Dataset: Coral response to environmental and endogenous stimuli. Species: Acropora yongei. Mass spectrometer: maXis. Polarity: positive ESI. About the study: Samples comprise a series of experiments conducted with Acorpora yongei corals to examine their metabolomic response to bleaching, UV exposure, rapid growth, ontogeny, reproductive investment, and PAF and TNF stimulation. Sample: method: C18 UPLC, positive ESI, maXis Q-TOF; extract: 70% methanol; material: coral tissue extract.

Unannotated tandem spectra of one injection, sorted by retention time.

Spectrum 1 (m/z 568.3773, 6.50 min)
104.104[16];
104.123[12];
107.967[16];
163.068[11];
184.072[100];
185.079[27];
195.104[12];
209.081[14];
228.983[12];
242.984[16];
267.123[11];
279.889[13];
290.902[10];
303.129[12];
317.197[12];
332.839[10];
335.079[11];
373.717[14];
399.175[11];
408.308[13];
415.980[12];
508.310[15]

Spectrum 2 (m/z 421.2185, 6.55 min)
141.085[13];
146.982[100];
147.995[7];
169.041[7];
202.056[8];
203.041[20];
209.006[8];
221.053[37];
222.055[24];
247.068[13];
255.150[7];
262.111[8];
264.158[7];
281.175[7];
301.150[9];
315.887[7];
321.142[71];
323.156[7];
359.245[7];
393.213[8];
401.154[7];
419.309[13]

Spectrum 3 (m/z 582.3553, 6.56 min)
166.065[10];
168.074[12];
184.073[100];
185.080[16];
186.079[13];
226.954[9];
242.931[11];
264.935[14];
302.170[10];
325.025[10];
334.882[15];
355.122[10];
365.267[14];
390.880[13];
398.869[13];
421.229[15];
453.318[13];
457.327[10];
496.197[10];
539.284[14];
580.447[13];
582.361[11]

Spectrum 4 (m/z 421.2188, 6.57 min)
119.081[9];
131.013[6];
141.085[9];
146.981[100];
147.979[9];
178.092[8];
179.106[6];
203.043[23];
221.054[63];
222.060[15];
260.882[8];
295.150[7];
308.740[6];
313.084[9];
313.197[6];
321.143[77];
321.193[6];
322.158[14];
323.150[7];
323.906[6];
359.184[7];
419.228[7]

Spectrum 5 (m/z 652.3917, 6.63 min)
155.032[14];
158.959[11];
184.073[100];
185.067[10];
186.117[9];
213.184[12];
221.120[11];
285.029[10];
301.109[12];
304.093[10];
305.239[12];
365.134[15];
365.210[10];
379.173[10];
383.144[11];
448.272[14];
464.341[11];
518.365[9];
547.117[11];
597.860[10];
649.444[10];
650.401[11]

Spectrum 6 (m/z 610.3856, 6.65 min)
107.967[13];
184.073[100];
185.077[13];
187.118[16];
194.927[12];
211.977[13];
226.943[14];
278.918[19];
289.150[17];
291.157[14];
291.232[14];
305.915[13];
323.215[16];
342.085[15];
344.862[13];
379.321[12];
454.858[18];
467.306[14];
485.817[21];
505.322[20];
551.358[13];
593.276[15]

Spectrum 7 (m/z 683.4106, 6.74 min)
184.075[100];
192.934[41];
251.063[61];
298.882[54];
335.115[52];
349.247[57];
369.188[41];
373.191[59];
445.895[44];
482.829[47];
497.323[44];
505.304[53];
546.322[59];
546.359[46];
547.369[41];
599.784[49];
602.385[45];
635.450[42];
666.338[43];
680.448[55];
681.371[50];
681.465[41]

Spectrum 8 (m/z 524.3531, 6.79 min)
72.927[4];
104.107[45];
105.110[4];
111.114[4];
125.000[6];
184.072[100];
184.113[4];
185.075[12];
197.010[3];
211.094[3];
258.113[4];
301.138[4];
341.304[11];
342.305[4];
349.277[4];
371.155[3];
447.284[4];
491.301[4];
506.352[5];
506.371[8];
507.360[3];
509.283[3]

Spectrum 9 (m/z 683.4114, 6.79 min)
158.966[57];
175.033[44];
178.984[47];
184.079[92];
219.153[56];
226.951[65];
338.069[40];
339.171[46];
369.175[48];
402.226[43];
408.327[40];
410.853[46];
412.848[56];
423.252[59];
453.914[45];
456.819[54];
487.278[100];
494.123[51];
546.358[46];
548.356[67];
680.456[79];
681.391[43]

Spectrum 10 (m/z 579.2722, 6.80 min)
135.002[10];
158.967[7];
184.071[83];
184.100[7];
185.077[11];
186.082[9];
236.932[7];
274.949[11];
282.903[7];
299.140[7];
301.138[100];
302.147[13];
305.110[6];
306.941[6];
311.238[7];
322.167[7];
394.227[8];
443.271[8];
451.285[7];
469.229[10];
506.261[6];
554.150[7]

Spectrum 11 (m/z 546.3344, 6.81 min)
104.105[60];
105.111[19];
107.965[5];
146.983[21];
184.072[6];
200.948[5];
226.946[6];
247.089[5];
270.314[11];
271.318[6];
341.306[8];
342.304[7];
351.228[5];
379.824[6];
422.193[7];
429.259[6];
443.245[9];
444.265[6];
487.279[100];
487.354[6];
488.282[40];
507.175[6]

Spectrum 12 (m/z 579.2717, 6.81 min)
137.135[3];
165.043[3];
170.968[3];
172.920[2];
174.949[3];
184.072[29];
185.074[3];
209.075[3];
253.110[2];
265.125[3];
288.919[3];
301.139[100];
302.142[17];
303.138[3];
303.881[2];
305.367[3];
319.145[3];
424.293[2];
451.260[2];
487.286[3];
522.368[3];
546.344[3]

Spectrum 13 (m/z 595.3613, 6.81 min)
158.960[49];
171.065[75];
184.070[77];
210.066[48];
226.943[50];
262.920[42];
268.226[39];
277.174[52];
288.930[97];
294.928[48];
311.062[55];
315.156[50];
317.106[70];
317.131[100];
321.239[42];
324.891[53];
328.225[41];
381.291[40];
459.861[43];
475.323[38];
483.292[41];
547.331[44]

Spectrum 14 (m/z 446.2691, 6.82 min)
107.967[100];
123.082[83];
177.098[63];
184.073[95];
226.943[62];
228.947[68];
230.929[95];
252.044[72];
265.035[86];
278.903[80];
288.916[75];
295.146[74];
301.143[62];
327.133[58];
360.286[68];
375.176[68];
377.225[69];
378.681[82];
383.159[69];
390.101[78];
416.329[63];
426.838[74]

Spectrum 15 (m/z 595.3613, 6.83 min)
107.966[32];
111.115[31];
124.997[28];
184.072[100];
185.083[55];
256.902[41];
277.139[31];
280.939[35];
289.151[27];
301.142[44];
312.895[35];
317.114[36];
330.918[39];
336.060[29];
339.282[31];
374.881[28];
383.157[26];
403.849[26];
413.323[29];
527.312[34];
549.323[33];
591.378[26]

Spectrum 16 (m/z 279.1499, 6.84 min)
105.027[8];
109.104[10];
112.987[9];
121.031[9];
124.042[6];
124.997[8];
129.073[7];
148.150[4];
149.023[100];
149.150[3];
150.029[15];
157.016[8];
184.076[7];
212.946[7]

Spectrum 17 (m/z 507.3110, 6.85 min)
203.003[65];
211.130[51];
214.136[63];
214.914[70];
217.208[61];
220.931[57];
225.160[56];
245.074[55];
286.864[68];
290.143[55];
329.024[87];
363.213[82];
366.681[51];
371.165[75];
376.822[64];
409.198[64];
437.148[68];
444.855[55];
467.212[58];
467.250[61];
489.232[62];
505.359[100]

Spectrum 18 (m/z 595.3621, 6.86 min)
97.029[25];
168.932[30];
184.074[100];
185.077[26];
200.124[23];
282.914[26];
288.921[33];
301.175[25];
303.144[32];
305.918[28];
318.244[24];
328.894[25];
354.838[35];
362.864[25];
392.887[35];
419.810[27];
458.840[37];
507.347[40];
518.326[28];
525.391[25];
526.331[33];
549.379[34]

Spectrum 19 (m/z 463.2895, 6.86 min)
104.109[51];
152.059[43];
184.101[52];
186.085[51];
194.935[41];
198.963[42];
251.196[56];
261.919[47];
269.065[53];
274.924[50];
311.085[62];
314.093[55];
334.931[57];
337.161[84];
369.296[41];
377.195[100];
380.967[50];
383.161[56];
393.210[43];
401.163[45];
427.247[42];
446.851[44]

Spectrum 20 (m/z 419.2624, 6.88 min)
105.067[95];
113.057[64];
142.061[100];
142.078[95];
171.065[64];
199.091[83];
200.098[66];
246.818[98];
259.983[72];
287.100[78];
293.130[78];
294.136[100];
300.105[69];
306.910[81];
307.127[88];
329.207[72];
333.166[90];
345.227[71];
348.201[93];
364.275[72];
375.142[57];
417.296[78]

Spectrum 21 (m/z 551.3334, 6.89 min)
110.978[95];
149.094[75];
189.056[85];
208.946[85];
209.075[78];
220.924[92];
236.926[88];
238.156[71];
264.922[83];
282.104[93];
292.228[88];
301.876[78];
309.170[86];
311.084[75];
322.250[76];
336.907[83];
418.212[85];
433.290[85];
434.293[83];
468.859[86];
549.312[75];
549.381[100]

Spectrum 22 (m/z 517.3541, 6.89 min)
181.086[77];
219.130[82];
245.036[88];
248.920[91];
249.159[93];
274.033[100];
299.863[55];
310.905[84];
319.167[86];
324.892[89];
336.892[79];
341.190[100];
360.891[84];
371.167[71];
372.172[79];
383.172[70];
388.131[59];
399.875[48];
427.835[84];
432.971[52];
460.302[39]

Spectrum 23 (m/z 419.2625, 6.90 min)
127.039[44];
150.131[33];
155.067[48];
165.131[44];
171.065[100];
208.164[48];
210.967[30];
214.885[51];
223.919[35];
225.037[38];
262.888[69];
263.053[32];
275.085[30];
285.127[31];
293.125[77];
321.233[40];
325.039[56];
333.159[54];
360.252[36];
362.310[37];
401.301[34];
404.101[32]

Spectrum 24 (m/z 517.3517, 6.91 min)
181.078[74];
184.068[54];
211.089[58];
225.934[47];
226.946[52];
228.905[56];
271.109[44];
305.086[53];
312.898[53];
320.969[48];
322.993[60];
338.311[49];
345.176[63];
352.883[51];
368.840[51];
376.331[47];
429.710[100];
450.834[49];
455.345[47];
461.323[58];
464.359[52];
482.314[47]

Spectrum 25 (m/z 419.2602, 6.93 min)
125.022[64];
149.057[69];
157.064[100];
184.076[55];
186.925[80];
199.094[52];
246.046[95];
247.202[70];
275.122[41];
292.126[41];
293.129[81];
315.155[66];
315.194[84];
320.869[66];
326.940[58];
343.072[56];
359.215[55];
364.344[44];
396.896[87];
413.816[75];
417.282[81];
417.708[63]

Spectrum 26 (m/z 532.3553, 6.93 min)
104.107[27];
105.114[4];
146.979[6];
168.087[4];
184.073[4];
191.070[3];
218.953[3];
266.924[3];
289.252[3];
312.810[4];
332.218[4];
336.673[5];
349.305[3];
379.321[4];
429.276[7];
471.034[4];
473.201[5];
473.300[100];
474.306[31];
475.319[4];
477.014[3];
514.336[4]

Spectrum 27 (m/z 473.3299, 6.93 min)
200.952[88];
243.089[80];
259.050[54];
265.048[74];
285.134[55];
301.130[74];
301.182[63];
312.325[98];
315.664[100];
323.155[85];
331.229[80];
340.103[82];
347.713[72];
359.192[83];
370.141[51];
372.814[57];
375.358[55];
378.329[55];
407.147[78];
408.252[74];
429.257[55];
471.034[89]

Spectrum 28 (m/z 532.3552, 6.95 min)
104.107[36];
134.988[4];
146.980[7];
190.918[3];
190.993[4];
204.002[3];
225.058[4];
262.189[3];
287.069[4];
330.921[3];
331.221[4];
336.220[4];
410.418[5];
429.271[7];
430.275[7];
444.363[4];
472.932[5];
473.084[4];
473.299[100];
474.303[31];
475.310[6];
477.213[4]

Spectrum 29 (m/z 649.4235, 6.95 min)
135.055[30];
151.152[25];
184.073[100];
202.085[25];
235.131[25];
249.168[21];
304.927[43];
306.942[31];
310.930[27];
317.913[33];
330.903[28];
357.150[25];
373.029[33];
385.192[20];
422.828[23];
485.720[32];
511.393[29];
532.819[21];
533.182[22];
606.294[21];
647.233[26];
647.390[25]

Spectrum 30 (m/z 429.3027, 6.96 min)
151.147[55];
158.964[78];
172.087[59];
180.933[100];
189.124[59];
205.132[53];
221.132[51];
225.145[58];
227.949[49];
247.149[54];
269.156[97];
273.131[76];
281.219[82];
284.076[74];
295.181[22];
311.288[54];
312.293[72];
312.338[58];
427.324[41]

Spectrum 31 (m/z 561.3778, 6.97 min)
146.982[70];
150.072[79];
167.111[44];
174.077[57];
225.037[48];
253.142[57];
264.919[74];
282.211[65];
288.913[100];
295.178[66];
307.116[48];
316.194[49];
337.192[59];
363.201[49];
377.258[50];
403.273[44];
439.263[48];
443.264[61];
461.284[71];
461.323[45];
495.320[61];
503.346[50]

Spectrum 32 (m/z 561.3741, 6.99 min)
165.087[71];
170.956[63];
209.116[48];
265.178[64];
268.269[45];
283.094[44];
284.906[80];
289.155[96];
289.191[95];
293.164[61];
295.192[100];
307.134[56];
307.162[45];
385.013[60];
387.223[84];
416.249[51];
426.897[52];
450.226[61];
455.011[61];
499.332[49];
513.651[57];
548.824[51]

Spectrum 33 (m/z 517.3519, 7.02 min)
90.977[42];
99.992[61];
175.957[67];
176.990[56];
185.047[35];
221.040[60];
233.116[39];
249.162[57];
250.159[41];
281.713[61];
293.185[100];
295.187[34];
328.049[48];
329.171[54];
340.937[45];
363.141[63];
438.859[37];
459.266[46];
489.390[56];
491.413[75];
497.324[42];
511.299[41]

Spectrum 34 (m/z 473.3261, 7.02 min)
107.965[73];
135.081[80];
168.808[62];
184.071[75];
205.135[63];
211.095[72];
217.040[72];
251.000[68];
277.152[67];
291.195[72];
292.909[63];
293.181[97];
295.188[63];
337.192[83];
339.135[65];
341.187[92];
349.996[100];
351.129[75];
412.130[67];
458.298[70];
471.207[80];
471.330[100]

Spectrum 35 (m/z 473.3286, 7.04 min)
91.056[94];
135.120[90];
170.015[51];
184.070[59];
197.108[97];
200.954[56];
211.091[80];
220.924[61];
229.004[88];
239.100[65];
293.171[100];
310.901[56];
317.090[64];
325.103[84];
360.237[61];
360.861[54];
389.206[64];
432.950[59];
464.354[68];
465.371[70];
471.293[81];
471.341[77]

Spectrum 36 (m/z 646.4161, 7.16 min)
138.085[9];
158.964[10];
184.072[100];
226.954[14];
236.920[12];
321.703[8];
340.290[12];
359.871[8];
385.172[7];
424.060[9];
445.084[7];
463.335[13];
464.338[11];
473.338[10];
482.864[7];
490.856[9];
492.802[6];
513.325[7];
515.672[8];
587.329[41];
588.335[9];
589.332[9]

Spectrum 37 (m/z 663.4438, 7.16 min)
125.001[13];
137.093[12];
146.984[12];
153.091[13];
168.965[14];
175.959[13];
184.074[100];
184.213[11];
207.140[11];
226.958[13];
287.862[13];
304.909[12];
350.889[14];
372.913[13];
375.242[15];
401.229[17];
405.161[12];
443.314[12];
530.794[12];
573.253[15];
647.440[13];
652.107[12]

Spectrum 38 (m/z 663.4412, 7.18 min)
104.106[16];
158.963[16];
184.073[100];
185.073[11];
251.129[12];
272.943[12];
287.966[13];
288.960[15];
361.273[12];
368.178[15];
375.223[12];
383.877[21];
383.931[11];
389.225[16];
407.295[11];
410.861[11];
445.882[17];
446.853[11];
487.160[16];
509.288[13];
515.148[12];
519.289[12]

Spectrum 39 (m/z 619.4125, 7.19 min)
117.087[72];
127.090[72];
157.053[84];
184.070[100];
281.953[97];
288.932[81];
301.212[67];
319.145[67];
335.250[91];
350.885[75];
392.250[77];
422.217[98];
469.337[84];
497.190[72];
517.282[79];
530.345[72];
534.354[75];
549.316[65];
560.870[65];
564.301[82];
575.332[70];
617.364[72]

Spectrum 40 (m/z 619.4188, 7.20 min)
117.094[68];
133.085[42];
136.065[55];
158.962[42];
184.072[58];
205.123[58];
263.123[63];
298.912[44];
309.201[100];
318.260[54];
336.187[66];
355.279[49];
388.142[47];
413.924[41];
440.799[44];
476.817[47];
559.362[63];
587.352[44];
615.076[41];
617.240[42];
617.289[45];
617.412[68]

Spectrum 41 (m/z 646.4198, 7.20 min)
134.057[6];
172.032[8];
184.074[100];
270.974[6];
289.918[6];
304.926[6];
321.171[6];
371.182[7];
397.843[7];
402.238[6];
405.750[6];
445.155[6];
447.791[6];
463.368[6];
464.233[8];
482.359[7];
504.869[6];
522.514[5];
530.331[5];
533.278[7];
587.318[13];
589.332[6]

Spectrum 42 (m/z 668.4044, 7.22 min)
198.953[15];
200.948[14];
207.137[16];
226.949[15];
269.149[14];
315.893[17];
327.915[15];
337.195[18];
350.185[18];
391.317[14];
399.226[15];
410.325[14];
413.876[17];
461.857[16];
485.048[17];
485.369[29];
486.362[16];
514.245[14];
572.028[14];
609.351[100];
610.368[29];
665.391[14]

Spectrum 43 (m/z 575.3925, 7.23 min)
149.060[53];
193.080[59];
226.946[69];
233.176[68];
249.118[57];
262.250[68];
282.903[81];
305.249[63];
308.181[87];
311.252[63];
335.173[62];
349.165[71];
372.879[69];
374.271[100];
384.844[68];
386.188[54];
396.186[65];
444.316[76];
455.145[59];
456.386[65];
475.341[63];
573.372[93]

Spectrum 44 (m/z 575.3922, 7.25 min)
107.965[70];
136.111[59];
216.919[87];
226.952[61];
227.120[70];
234.128[73];
238.042[74];
249.073[59];
257.128[100];
288.923[57];
302.142[80];
304.906[86];
323.909[60];
330.204[61];
330.913[87];
334.882[56];
389.319[69];
417.288[57];
424.186[57];
431.270[61];
436.260[83];
573.291[56]

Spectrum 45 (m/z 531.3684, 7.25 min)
194.934[39];
229.112[49];
261.029[58];
265.064[37];
268.122[48];
324.913[51];
327.108[53];
330.909[30];
336.242[70];
339.285[57];
415.947[37];
460.361[61];
461.844[34];
473.303[100];
473.884[39];
476.322[72];
486.079[23];
526.744[36];
528.275[46]

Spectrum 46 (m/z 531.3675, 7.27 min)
104.106[78];
158.962[48];
195.093[52];
215.115[53];
229.001[52];
262.915[64];
279.126[41];
290.203[65];
323.236[77];
324.877[64];
370.818[47];
376.330[57];
386.176[64];
394.848[100];
405.273[83];
446.853[52];
447.248[57];
465.250[40];
473.316[59];
485.758[38];
499.268[73];
527.480[41]

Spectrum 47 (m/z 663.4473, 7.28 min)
107.965[66];
135.865[100];
158.972[65];
184.070[87];
226.952[65];
242.927[59];
262.917[74];
304.908[54];
307.904[72];
308.946[76];
309.138[65];
325.167[63];
348.912[71];
372.905[54];
423.244[57];
448.238[88];
461.382[57];
466.908[56];
480.352[76];
573.829[60];
661.184[75];
661.386[66]

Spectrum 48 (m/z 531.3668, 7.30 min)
107.961[72];
175.954[65];
224.095[65];
258.013[100];
262.920[99];
324.207[51];
324.899[57];
384.860[41];
393.134[66];
447.346[66];
453.347[99];
461.264[54];
473.213[65];
473.352[59];
485.194[66];
493.152[44];
514.341[66];
529.141[91];
529.357[41]

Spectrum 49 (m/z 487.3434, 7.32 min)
90.979[46];
152.078[59];
158.962[100];
173.107[58];
184.077[81];
197.978[66];
201.090[52];
204.958[51];
209.136[54];
277.162[49];
290.160[52];
312.866[47];
324.896[47];
373.179[47];
385.189[52];
394.296[59];
414.270[59];
416.285[43];
423.816[46];
442.774[63];
485.308[44];
485.371[70]

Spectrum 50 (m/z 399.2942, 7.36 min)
113.097[81];
120.980[45];
137.940[44];
153.132[95];
163.076[81];
174.071[41];
194.930[70];
197.192[78];
203.056[84];
240.104[84];
246.911[53];
273.174[58];
287.129[61];
325.146[80];
332.976[84];
336.278[64];
343.222[100];
368.877[86];
369.776[64];
377.207[42];
382.206[58];
391.915[53]

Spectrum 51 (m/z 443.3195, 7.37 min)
123.016[66];
124.995[73];
143.080[83];
153.125[78];
181.085[86];
184.077[97];
208.256[93];
209.089[49];
237.156[36];
239.063[81];
264.048[100];
287.076[80];
293.068[58];
330.168[64];
338.219[90];
387.218[56];
401.181[59];
405.269[66];
410.135[36];
441.346[61]

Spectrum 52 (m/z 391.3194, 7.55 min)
107.085[13];
121.099[16];
123.113[14];
135.120[13];
151.150[15];
155.094[18];
157.102[100];
158.103[13];
159.116[60];
160.118[34];
171.116[17];
177.157[14];
197.130[12];
212.166[14];
223.095[13];
233.061[14];
248.911[13];
254.194[14];
295.208[15];
308.244[13];
375.242[14];
389.183[16]

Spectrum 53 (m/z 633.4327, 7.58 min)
175.948[31];
176.107[40];
191.036[33];
220.948[51];
226.953[100];
260.939[35];
266.173[37];
306.178[38];
307.182[49];
327.933[33];
333.263[31];
352.374[42];
361.242[31];
379.289[35];
383.143[37];
444.970[33];
448.078[50];
450.871[43];
451.847[39];
486.262[32];
498.255[35];
631.423[36]

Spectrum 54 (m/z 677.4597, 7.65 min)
158.964[45];
184.074[100];
185.078[51];
186.079[47];
186.103[72];
200.947[87];
207.134[78];
288.919[54];
323.221[41];
336.923[64];
378.339[50];
409.828[44];
459.272[64];
469.319[47];
477.286[42];
505.334[44];
535.374[42];
542.786[51];
615.401[47];
617.397[55];
618.377[43];
675.372[63]

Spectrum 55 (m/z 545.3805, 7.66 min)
168.107[39];
217.940[50];
256.901[56];
261.148[38];
278.176[39];
292.907[40];
307.865[45];
311.251[39];
324.887[100];
333.266[35];
347.282[48];
358.154[36];
360.882[39];
375.334[55];
401.674[41];
410.909[51];
459.268[41];
460.992[69];
479.235[36];
488.270[55];
501.008[35];
511.256[41]

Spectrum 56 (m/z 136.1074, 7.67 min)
72.056[13];
94.066[9];
106.064[22];
108.074[11];
120.079[41];
121.088[100];
122.090[13];
132.081[12];
134.093[20];
136.111[26]

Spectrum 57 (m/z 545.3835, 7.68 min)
127.092[58];
151.070[68];
158.994[100];
178.959[23];
194.939[37];
200.993[59];
210.114[68];
226.954[58];
255.117[23];
262.926[76];
275.923[58];
292.897[45];
313.777[35];
321.199[38];
341.295[69];
359.100[89];
398.263[48];
403.287[48];
415.285[72];
501.395[45];
522.331[63];
538.463[56]

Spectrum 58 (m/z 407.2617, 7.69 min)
121.061[30];
145.104[34];
149.023[32];
204.957[32];
209.181[31];
275.167[31];
281.172[39];
282.167[22];
284.915[52];
295.150[100];
296.156[66];
334.238[11];
343.193[29];
364.157[24];
380.204[36];
399.258[13];
405.349[21]

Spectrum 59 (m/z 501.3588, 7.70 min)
158.961[80];
226.946[56];
236.127[62];
236.938[98];
288.926[65];
289.150[41];
296.118[62];
299.198[86];
314.985[64];
327.162[92];
367.205[89];
412.149[32];
423.105[39];
445.336[83];
457.007[70];
463.321[100];
499.327[71]

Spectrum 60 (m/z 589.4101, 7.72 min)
123.940[76];
195.093[50];
200.960[68];
207.131[93];
226.955[76];
227.090[84];
260.082[50];
324.899[59];
338.849[57];
343.226[50];
353.260[91];
364.066[62];
377.265[74];
389.092[50];
407.275[71];
428.382[51];
469.006[53];
504.856[72];
513.835[84];
518.283[56];
587.391[69];
587.438[100]

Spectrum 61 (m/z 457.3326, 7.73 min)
123.117[97];
137.054[78];
167.082[78];
184.076[64];
185.011[81];
193.080[59];
221.028[100];
243.943[84];
251.987[62];
252.895[53];
254.931[77];
261.129[56];
273.194[73];
295.192[97];
313.221[67];
324.906[81];
342.706[84];
345.116[55];
399.230[60];
417.296[62];
434.890[67];
441.334[79]

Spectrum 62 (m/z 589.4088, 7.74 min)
158.965[100];
174.936[88];
184.078[63];
226.952[76];
246.939[83];
248.935[97];
259.931[58];
264.135[78];
283.231[70];
303.222[58];
305.121[95];
307.001[95];
359.225[86];
427.238[66];
432.875[59];
454.848[71];
491.332[76];
519.249[76];
522.869[80];
528.335[66];
536.035[54];
574.421[86]

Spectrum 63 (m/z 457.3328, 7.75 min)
158.959[57];
163.114[100];
186.990[80];
191.072[46];
196.977[45];
198.970[52];
242.940[52];
257.109[51];
261.136[59];
263.192[50];
269.159[41];
294.931[68];
295.191[57];
320.092[60];
337.934[43];
345.275[67];
346.034[56];
355.111[51];
373.275[72];
385.301[41];
395.327[71];
433.178[48]
